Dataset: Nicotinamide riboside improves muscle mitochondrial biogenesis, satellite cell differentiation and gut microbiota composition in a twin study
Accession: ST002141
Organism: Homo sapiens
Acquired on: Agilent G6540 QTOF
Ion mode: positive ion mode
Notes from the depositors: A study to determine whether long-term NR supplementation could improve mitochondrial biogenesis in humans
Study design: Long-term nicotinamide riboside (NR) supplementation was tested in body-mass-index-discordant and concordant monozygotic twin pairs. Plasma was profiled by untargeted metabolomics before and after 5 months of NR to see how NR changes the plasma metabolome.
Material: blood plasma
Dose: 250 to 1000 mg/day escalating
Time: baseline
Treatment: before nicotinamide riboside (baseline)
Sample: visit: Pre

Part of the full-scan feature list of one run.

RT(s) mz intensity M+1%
266 130.086 4.5e3 -
267 144.102 3.7e4 10
268 229.155 1.5e4 12
271 148.097 5.9e3 -
271 194.118 3.3e3 -
273 132.102 2.7e5 7
273 138.055 1.0e5 9
273 86.096 5.5e4 6
273 248.150 5.3e3 13
279 121.051 8.0e3 -
279 122.081 3.1e3 -
283 770.848 5.6e3 -
283 838.836 5.5e3 -
284 226.952 9.0e4 4
284 90.977 7.4e4 -
284 158.964 3.4e4 3
284 362.926 1.7e4 8
284 430.913 1.5e4 8
284 294.939 1.3e4 7
284 498.900 1.0e4 9
284 634.874 7.2e3 -
284 702.861 6.5e3 -
284 906.822 4.8e3 20
284 282.119 3.1e3 15
285 566.887 8.5e3 10
285 105.042 4.6e3 11
286 64.016 2.9e4 -
286 1178.772 3.9e3 24
287 1450.721 2.5e3 38
288 1042.796 4.4e3 22
288 1110.784 4.1e3 -
288 1246.759 3.4e3 -
288 974.810 4.6e3 21
289 1314.745 3.4e3 27
294 150.059 1.1e4 -
294 182.079 7.4e3 7
294 160.097 2.3e4 7
296 482.404 2.5e3 -
298 203.139 5.6e3 -
299 144.982 4.4e3 7
303 213.000 6.0e3 -
303 403.009 5.1e3 -
303 259.005 2.7e3 -
303 783.028 2.4e3 33
308 118.086 1.1e5 6
308 72.081 2.6e4 6
308 148.097 2.8e3 -
308 162.113 3.9e6 7
308 184.095 1.5e4 9
308 323.218 4.9e3 -
309 116.071 3.3e5 5
309 70.065 3.1e4 6
309 160.035 6.3e3 8
309 138.053 4.5e3 7
313 130.086 3.5e3 -
315 229.155 8.1e3 14
316 205.068 6.8e3 -
320 182.081 8.6e4 10
320 204.061 2.6e4 12
320 165.055 7.8e3 9
320 136.075 7.5e3 8
320 220.036 5.8e3 -
320 226.045 3.2e3 -
321 430.161 3.0e3 -
323 194.118 5.1e3 -
325 144.102 3.5e3 -
326 360.323 8.1e3 28
326 383.116 1.0e5 14
326 205.058 4.4e3 -
327 198.097 7.1e3 -
327 123.085 4.4e3 -
332 203.053 2.9e5 7
332 219.027 1.9e4 11
332 122.081 8.1e4 -
333 141.066 4.4e3 -
334 195.123 3.5e3 -
336 126.022 1.3e4 4
336 523.049 7.0e3 15
336 773.077 4.9e3 -
336 398.034 4.9e3 12
336 251.037 3.4e3 -
336 795.061 2.9e3 -
336 545.029 2.5e3 -
337 104.071 7.4e3 8
337 420.015 3.8e3 -
337 169.986 4.5e3 -
341 224.128 9.3e3 19
341 226.952 3.4e3 -
343 122.081 1.3e5 5
345 104.071 7.4e3 -
348 132.077 5.7e5 5
348 263.147 4.9e4 9
348 154.059 9.5e3 -
351 122.081 8.0e4 5
351 90.055 6.9e4 4
351 104.071 5.4e3 -
351 86.060 2.4e3 -
352 217.130 7.9e3 -
352 189.124 5.7e3 -
354 129.066 1.0e5 7
354 83.060 4.0e3 -
355 118.061 2.4e4 -
359 56.049 2.5e3 -
360 120.065 6.9e4 -
360 74.060 1.0e4 -
360 102.055 7.2e3 -
362 175.108 1.4e4 -
366 134.081 6.6e3 -
367 76.039 1.5e4 -
368 367.150 2.6e3 -
370 269.124 4.6e3 -
373 391.284 2.4e3 35
376 166.053 3.8e3 -
378 191.040 2.8e3 -
379 147.077 7.4e5 6
379 130.050 1.7e5 5
379 169.058 2.5e4 8
379 84.044 8.0e3 7
379 185.032 4.9e3 -
379 315.127 2.9e3 -
379 342.062 2.9e3 -
379 365.106 2.7e3 -
379 478.038 2.5e3 35
379 101.071 5.8e3 -
379 477.162 2.6e3 -
379 410.051 2.5e3 33
380 229.119 3.1e3 25
381 117.102 2.6e3 -
382 106.050 6.8e3 -
382 122.081 1.9e4 -
382 190.118 2.8e3 -
382 188.176 2.8e3 -
385 258.111 9.7e4 9
385 133.061 2.9e4 5
385 715.008 3.2e3 -
385 479.069 2.8e3 -
386 315.080 1.6e4 15
387 693.026 1.3e4 29
387 1038.028 8.2e3 89
387 293.099 1.7e5 10
387 347.017 3.5e4 16
387 147.113 5.3e3 10
388 346.010 1.6e4 -
388 692.019 1.1e4 -
388 1037.025 5.4e3 -
389 160.061 4.0e3 11
389 124.087 5.8e3 -
389 691.019 3.1e3 -
390 170.093 8.2e4 9
390 714.002 2.7e3 -
393 148.061 1.5e4 7
393 176.103 1.1e5 8
393 159.077 2.6e4 9
393 522.113 3.8e3 18
395 164.092 2.8e3 -
395 203.151 1.9e4 14
396 196.060 4.2e3 -
398 368.999 3.9e3 -
404 217.082 7.2e3 9
412 175.144 5.0e3 9
417 189.160 8.3e3 14
419 156.077 2.2e5 7
419 110.071 1.2e4 7
420 161.128 1.8e4 10
420 178.059 3.1e3 -
422 189.134 3.9e3 -
424 170.092 1.3e4 9
429 175.119 1.9e5 7
429 197.101 2.4e3 -
438 147.113 1.2e5 7
438 130.086 1.7e4 8
441 133.097 3.7e4 7
441 116.071 9.1e3 6
441 115.086 4.3e3 -
448 276.119 5.0e3 -
453 355.011 2.4e3 -
456 110.008 2.7e3 -
456 151.035 6.6e3 -
461 349.018 1.0e4 13
475 241.032 4.0e3 -
477 293.098 3.1e4 13
477 263.088 2.5e3 -
489 167.013 9.8e3 8
489 255.944 6.9e3 -
489 214.918 5.1e3 -
489 125.986 9.1e3 -
489 448.835 2.5e3 -
504 420.007 2.9e3 -
607 391.284 7.2e3 -
623 192.138 3.2e3 -
638 436.342 2.9e3 -
638 195.123 6.1e3 -
642 663.454 7.3e3 46
642 537.534 2.6e3 37
643 565.566 2.6e3 52
662 604.384 5.1e3 44
747 604.385 6.4e3 38
